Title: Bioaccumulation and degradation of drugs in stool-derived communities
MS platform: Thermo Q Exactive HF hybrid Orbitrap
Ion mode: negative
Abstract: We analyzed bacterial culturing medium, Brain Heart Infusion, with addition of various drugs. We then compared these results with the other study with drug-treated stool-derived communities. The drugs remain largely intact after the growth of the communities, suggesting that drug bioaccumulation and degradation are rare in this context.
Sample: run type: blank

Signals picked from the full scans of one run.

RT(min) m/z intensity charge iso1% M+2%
2.81 124.9541 3.5e4 - - -
2.81 119.0243 3.1e4 - - -
2.81 249.9423 2.4e4 - - -
2.81 355.0202 2.3e4 - - -
2.81 176.0381 2.2e4 - - -
2.82 289.9929 2.6e5 - - -
2.82 269.0236 2.6e5 - - -
2.82 94.9941 2.2e5 - - -
2.82 130.0471 2.1e5 - - -
2.82 204.9997 1.9e5 - - -
2.82 365.0824 1.8e5 - - -
2.82 207.0230 1.6e5 - - -
2.82 285.0397 1.6e5 - - -
2.82 263.0576 1.6e5 - - -
2.82 353.0561 1.4e5 - - -
2.82 375.0384 1.2e5 - - -
2.82 248.9218 1.2e5 - - -
2.82 238.9605 1.1e5 - - -
2.82 247.0414 9.6e4 - - -
2.82 379.0331 9.5e4 - - -
2.82 352.0488 7.6e4 - - -
2.82 357.9802 7.5e4 - - -
2.82 229.0050 7.1e4 - - -
2.82 186.9335 6.6e4 - - -
2.82 151.0766 6.5e4 - - -
2.82 261.0419 6.0e4 - - -
2.82 209.0201 5.5e4 - - -
2.82 267.0098 3.5e4 - - -
2.82 316.8898 3.4e4 - - -
2.82 331.0222 2.4e4 - - -
2.83 307.0215 1.5e5 - - -
2.83 316.9771 1.5e5 - - -
2.83 291.0060 1.2e5 - - -
2.83 256.0243 9.2e4 - - -
2.83 250.9893 8.5e4 - - -
2.83 310.9645 6.2e4 - - -
2.83 257.8565 4.7e4 - - -
2.83 214.0330 3.7e4 - - -
2.83 143.0706 3.4e4 - - -
2.83 255.0079 3.3e4 - - -
2.83 214.8591 3.2e4 - - -
2.83 299.0156 3.1e4 - - -
2.83 173.0813 2.7e4 - - -
2.83 109.0287 2.7e4 - - -
2.83 323.0285 2.6e4 - - -
2.83 215.8765 1.0e5 - - -
2.83 384.9646 6.5e4 - - -
2.83 214.8794 6.5e4 - - -
2.83 197.9090 3.4e4 - - -
2.83 200.8585 2.4e4 - - -
2.83 86.0238 2.3e4 - - -
2.84 153.8679 2.9e4 - - -
2.84 229.9157 2.6e4 - - -
2.84 119.9067 2.4e4 - - -
2.84 168.0271 2.4e4 - - -
2.84 146.0240 2.3e4 - - -
2.85 240.9108 1.0e5 - - -
2.85 136.9090 4.8e4 - - -
2.85 310.9310 4.1e4 - - -
2.85 178.9026 3.8e4 - - -
2.85 280.8982 3.6e4 - - -
2.85 170.8326 3.3e4 - - -
2.85 224.9082 3.1e4 - - -
2.85 229.9008 3.0e4 - - -
2.85 148.9383 2.3e4 - - -
2.86 326.9034 2.3e5 - - -
2.86 119.9461 1.3e5 - - -
2.86 316.9479 1.3e5 - - -
2.86 180.8991 1.1e5 - - -
2.86 328.9039 9.7e4 - - -
2.86 260.9163 9.7e4 - - -
2.86 207.9183 7.7e4 - - -
2.86 104.9530 6.4e4 - - -
2.86 335.8911 4.6e4 - - -
2.86 100.9521 4.1e4 - - -
2.86 209.9186 3.8e4 - - -
2.86 462.8785 3.7e4 - - -
2.86 386.8412 3.6e4 - - -
2.86 162.8385 3.3e4 - - -
2.86 191.9316 3.3e4 - - -
2.86 84.9898 3.0e4 - - -
2.86 275.9060 2.9e4 - - -
2.86 238.8699 2.7e4 - - -
2.86 239.9030 2.6e4 - - -
2.86 116.9048 8.8e4 - - -
2.86 330.8991 3.7e4 - - -
2.86 316.8744 3.5e4 - - -
2.86 160.8414 3.4e4 - - -
2.86 385.8729 2.9e4 - - -
2.86 116.9328 2.8e4 - - -
2.86 98.9711 2.7e4 - - -
2.86 291.8962 2.5e4 - - -
2.86 197.8894 2.4e4 - - -
2.86 464.8790 2.4e4 - - -
2.86 474.8339 2.3e4 - - -
2.87 184.9154 1.4e5 - - -
2.87 387.1145 6.5e4 - - -
2.87 384.9355 4.8e4 - - -
2.87 134.8644 4.4e4 - - -
2.87 182.8961 3.5e4 - - -
2.87 408.8233 3.4e4 - - -
2.87 218.8529 3.0e4 - - -
2.87 388.8414 2.6e4 - - -
2.87 172.9407 2.6e4 - - -
2.87 325.8624 2.6e4 - - -
2.87 132.8994 2.5e4 - - -
2.87 156.9748 2.4e4 - - -
2.87 333.9383 2.4e4 - - -
2.87 185.9155 2.4e4 - - -
2.87 102.9559 1.5e5 - - -
2.87 242.9434 6.2e4 - - -
2.87 218.9631 4.3e4 - - -
2.87 396.8912 4.2e4 - - -
2.87 303.8960 3.1e4 - - -
2.87 306.9191 2.8e4 - - -
2.87 343.8934 2.5e4 - - -
2.87 90.9994 2.5e4 - - -
2.87 384.8618 2.2e4 - - -
2.88 394.8909 1.1e5 - - -
2.88 140.9853 1.1e5 - - -
2.88 238.9314 4.1e4 - - -
2.88 320.8900 3.7e4 - - -
2.88 237.8710 3.0e4 - - -
2.88 336.8582 2.7e4 - - -
2.88 472.8339 2.7e4 - - -
2.88 146.9329 2.2e4 - - -
2.89 142.9810 4.5e4 - - -
2.89 213.9106 3.0e4 - - -
2.89 244.8975 2.9e4 - - -
2.89 170.0453 2.6e4 - - -
2.89 390.9013 2.5e4 - - -
2.89 312.9267 2.4e4 - - -
2.89 249.9346 3.0e4 - - -
2.89 112.9919 2.9e4 - - -
2.89 145.9261 2.7e4 - - -
2.89 123.0191 2.5e4 - - -
2.89 112.9893 6.3e4 - - -
2.89 285.9084 3.0e4 - - -
2.90 468.8443 2.3e4 - - -
2.90 112.9624 1.8e5 - - -
2.90 221.9993 3.8e4 - - -
2.90 254.8528 3.6e4 - - -
2.90 200.0172 3.1e4 - - -
2.90 318.8022 2.4e4 - - -
2.90 373.8728 2.2e4 - - -
2.91 322.9139 7.4e4 - - -
2.91 251.9891 5.2e4 - - -
2.91 400.8569 4.4e4 - - -
2.91 231.9547 3.9e4 - - -
2.91 304.8748 3.6e4 - - -
2.91 342.8749 2.8e4 - - -
2.91 146.9457 2.3e4 - - -
2.91 78.9580 2.1e5 - - -
2.91 300.9319 6.3e4 - - -
2.91 91.0060 4.2e4 - - -
2.91 159.0850 2.9e4 - - -
2.91 235.0034 2.4e4 - - -
2.92 154.9275 1.5e5 - - -
2.92 254.9264 1.3e5 - - -
2.92 332.8694 1.1e5 - - -
2.92 352.9033 8.3e4 - - -
2.92 242.8998 5.5e4 - - -
2.92 152.9038 4.5e4 - - -
2.92 310.8875 4.4e4 - - -
2.92 334.8700 3.9e4 - - -
2.92 268.8778 3.5e4 - - -
2.92 186.8651 3.1e4 - - -
2.92 180.9305 2.8e4 - - -
2.92 175.9807 2.8e4 - - -
2.92 299.0156 2.6e4 - - -
2.92 216.8535 2.4e5 - - -
2.92 314.9056 2.4e5 - - -
2.92 181.9466 1.9e5 - - -
2.92 336.8875 1.9e5 - - -
2.92 316.8535 1.8e5 - - -
2.92 264.8819 1.7e5 - - -
2.92 294.8714 1.1e5 - - -
2.92 236.8871 9.8e4 - - -
2.92 198.9174 9.4e4 - - -
2.92 237.8975 8.7e4 - - -
2.92 179.8916 7.8e4 - - -
2.92 434.8646 7.6e4 - - -
2.92 266.8824 7.3e4 - - -
2.92 248.9220 7.1e4 - - -
2.92 412.8827 6.6e4 - - -
2.92 217.8536 6.4e4 - - -
2.92 138.9841 6.4e4 - - -
2.92 404.8750 6.0e4 - - -
2.92 170.9905 5.9e4 - - -
2.92 305.8852 5.3e4 - - -
2.92 156.9246 5.1e4 - - -
2.92 301.9061 4.9e4 - - -
2.92 174.9464 4.9e4 - - -
2.92 208.9465 4.8e4 - - -
2.92 368.8249 4.3e4 - - -
2.92 202.9971 4.2e4 - - -
2.92 310.9788 4.2e4 - - -
2.92 274.8874 4.2e4 - - -
2.92 384.8411 4.1e4 - - -
2.92 318.8537 4.1e4 - - -
2.92 296.8200 3.8e4 - - -
2.92 338.8357 3.7e4 - - -
2.92 281.8722 3.4e4 - - -
2.92 414.8308 3.4e4 - - -
2.92 436.8126 3.3e4 - - -
2.92 406.8232 3.1e4 - - -
2.92 214.8591 2.9e4 - - -
2.92 311.8514 2.9e4 - - -
2.92 226.9272 2.9e4 - - -
2.92 330.9215 2.6e4 - - -
2.92 69.0052 2.5e4 - - -
2.92 356.8466 2.4e4 - - -
2.92 466.8016 2.4e4 - - -
2.92 332.9607 2.4e4 - - -
2.92 348.8433 2.4e4 - - -
2.92 248.9097 2.4e4 - - -
2.93 284.9160 2.4e5 - - -
2.93 210.9622 1.9e5 - - -
2.93 292.9235 8.9e4 - - -
2.93 226.9783 7.8e4 - - -
2.93 197.8945 6.1e4 - - -
2.93 178.8838 6.1e4 - - -
2.93 456.8465 4.7e4 - - -
2.93 152.9998 4.5e4 - - -
2.93 306.8979 4.2e4 - - -
2.93 374.8855 3.3e4 - - -
2.93 222.9154 3.0e4 - - -
2.93 185.9468 2.9e4 - - -
2.93 267.0096 2.4e4 - - -
2.94 159.9646 7.0e4 - - -
2.94 173.9651 4.6e4 - - -
2.94 185.0814 2.2e4 - - -
2.94 368.0946 1.3e5 - - -
2.94 154.0615 1.3e5 - - -
2.94 394.0663 6.2e4 - - -
2.94 474.0795 4.1e4 - - -
2.94 142.9744 3.5e4 - - -
2.94 103.0028 3.3e4 - - -
2.94 61.9963 3.2e4 - - -
2.94 157.0693 2.8e4 - - -
2.94 249.0193 2.3e4 - - -
2.94 315.1171 2.2e4 - - -
2.95 173.1038 2.5e5 - - -
2.95 119.0341 2.2e5 - - -
2.95 361.3043 1.7e5 - - -
2.95 398.0841 1.3e5 - - -
2.95 247.1294 1.2e5 - - -
2.95 88.9871 1.2e5 - - -
2.95 111.0079 1.1e5 - - -
2.95 376.1024 1.1e5 - - -
2.95 91.0191 9.7e4 - - -
2.95 383.2861 9.3e4 - - -
2.95 459.2812 9.2e4 - - -
2.95 326.0787 8.8e4 - - -
2.95 265.1261 8.1e4 - - -
2.95 277.1190 7.4e4 - - -
2.95 407.3092 6.6e4 - - -
2.95 96.9869 6.1e4 - - -
2.95 320.0661 6.1e4 - - -
2.95 280.0732 5.9e4 - - -
2.95 299.1007 5.6e4 - - -
2.95 181.1448 5.5e4 - - -
2.95 378.0505 5.2e4 - - -
2.95 178.1352 4.2e4 - - -
2.95 384.1109 4.2e4 - - -
2.95 241.0919 4.2e4 - - -
2.95 496.0620 4.0e4 - - -
2.95 328.0791 3.9e4 - - -
2.95 164.0344 3.1e4 - - -
2.95 271.0815 2.9e4 - - -
2.95 144.9260 2.6e4 - - -
2.95 333.0178 2.5e4 - - -
2.95 224.9625 2.3e4 - - -
2.96 316.1232 1.9e5 - - -
2.96 133.0135 1.2e5 - - -
2.96 286.9511 9.3e4 - - -
2.96 294.1414 7.0e4 - - -
2.96 243.1439 6.3e4 - - -
2.96 216.1248 5.9e4 - - -
2.96 420.0663 5.8e4 - - -
2.96 137.1195 5.3e4 - - -
2.96 226.1536 4.4e4 - - -
2.96 238.1069 4.3e4 - - -
2.96 132.9456 4.1e4 - - -
2.96 357.1369 3.7e4 - - -
2.96 293.0487 3.2e4 - - -
2.96 163.1212 3.0e4 - - -
2.96 293.0630 2.9e4 - - -
2.96 205.0290 2.3e4 - - -
2.96 365.0248 2.2e4 - - -
2.97 121.0286 2.1e5 - - -
2.97 221.1356 2.0e5 - - -
2.97 147.0291 1.8e5 - - -
2.97 111.0192 1.7e5 - - -
2.97 362.8755 1.2e5 1 33 -
2.97 289.1235 1.0e5 - - -
2.97 253.0738 7.4e4 - - -
2.97 236.0710 7.2e4 - - -
2.97 475.2169 6.2e4 - - -
2.97 238.1259 5.7e4 - - -
2.97 434.2288 5.4e4 - - -
2.97 195.0505 5.0e4 - - -
2.97 403.0215 4.3e4 - - -
2.97 231.8641 3.0e4 - - -
2.97 435.0534 2.7e4 - - -
2.97 235.9534 2.6e4 - - -
2.97 176.0559 2.4e4 - - -
2.97 335.0336 2.4e4 - - -
2.97 337.0296 2.3e4 - - -
2.97 68.0132 2.3e4 - - -
2.97 177.0399 2.2e4 - - -
2.97 109.0399 2.2e4 - - -
2.97 355.0204 2.1e4 - - -
2.97 351.0505 1.1e5 - - -
2.97 367.0663 8.9e4 - - -
2.97 407.2293 8.3e4 - - -
2.97 283.1062 5.2e4 - - -
2.97 332.0587 4.9e4 - - -
2.97 208.9342 3.2e4 - - -
2.97 145.0975 3.1e4 - - -
2.97 98.9727 3.1e4 - - -
2.97 184.0068 2.8e4 - - -
2.97 373.0322 2.8e4 - - -
2.97 343.0212 2.8e4 - - -
2.97 323.0137 2.4e4 - - -
2.97 441.0197 2.4e4 - - -
2.97 207.0083 2.3e4 - - -
2.97 231.9369 2.2e4 - - -
2.98 409.2296 1.3e5 - - -
2.98 477.2169 7.1e4 - - -
2.98 411.2249 5.1e4 - - -
2.98 461.2014 4.9e4 - - -
2.98 405.0216 4.1e4 - - -
2.98 307.0451 3.8e4 - - -
2.98 90.9987 3.4e4 - - -
2.98 80.9739 2.8e4 - - -
2.98 224.9082 2.3e4 - - -
2.98 369.0667 1.2e5 - - -
2.98 303.0747 1.1e5 - - -
2.98 90.9869 1.1e5 - - -
2.98 353.0506 4.9e4 - - -
2.98 371.0621 4.5e4 - - -
2.98 208.9731 3.4e4 - - -
2.98 238.8698 3.3e4 - - -
2.98 274.8908 2.7e4 - - -
2.98 234.8719 2.5e4 - - -
2.99 437.0540 4.5e4 - - -
2.99 375.0322 3.9e4 - - -
2.99 255.0734 2.5e4 - - -
2.99 186.1131 2.5e4 - - -
2.99 227.1398 2.3e4 - - -
2.99 144.8908 2.2e4 - - -
2.99 102.9327 8.2e4 - - -
2.99 196.9214 4.4e4 - - -
2.99 150.9337 4.3e4 - - -
2.99 348.8206 2.9e4 - - -
2.99 478.8297 2.5e4 - - -
2.99 344.8509 2.4e4 - - -
3.00 148.9181 1.7e5 - - -
3.00 113.0075 1.7e5 - - -
3.00 340.8599 1.0e5 - - -
3.00 92.9281 6.7e4 - - -
3.00 388.8418 4.9e4 - - -
3.00 408.8464 4.1e4 - - -
3.00 410.8423 3.4e4 - - -
3.00 296.8712 3.1e4 - - -
3.00 150.9156 3.0e4 - - -
3.00 298.8198 2.4e4 - - -
3.00 328.9038 1.4e5 - - -
3.00 262.9118 9.2e4 - - -
3.00 342.8548 8.5e4 - - -
3.00 148.9383 8.0e4 - - -
3.00 209.9186 5.5e4 - - -
3.00 156.8997 4.3e4 - - -
3.00 104.9281 3.8e4 - - -
3.00 392.8374 3.5e4 - - -
3.00 91.9203 3.3e4 - - -
3.00 336.8652 2.7e4 - - -
3.00 163.9129 2.6e4 - - -
3.00 344.8251 2.2e4 - - -
3.01 90.9326 1.9e5 - - -
3.01 198.8944 1.8e5 - - -
3.01 266.8823 1.3e5 - - -
3.01 154.9042 9.4e4 - - -
3.01 200.8898 7.6e4 - - -
3.01 89.9248 7.0e4 - - -
3.01 334.8699 6.5e4 - - -
3.01 268.8777 6.2e4 - - -
3.01 330.8992 5.7e4 - - -
3.01 390.8418 5.0e4 - - -
3.01 218.8533 4.0e4 - - -
3.01 346.8252 3.8e4 - - -
3.01 174.8633 3.8e4 - - -
3.01 136.8938 3.6e4 - - -
3.01 116.9340 2.6e4 - - -
3.01 476.8329 2.6e4 - - -
3.01 188.8656 2.5e4 - - -
3.01 260.9163 2.5e5 - - -
3.01 396.8912 5.4e4 - - -
3.01 286.8413 3.5e4 - - -
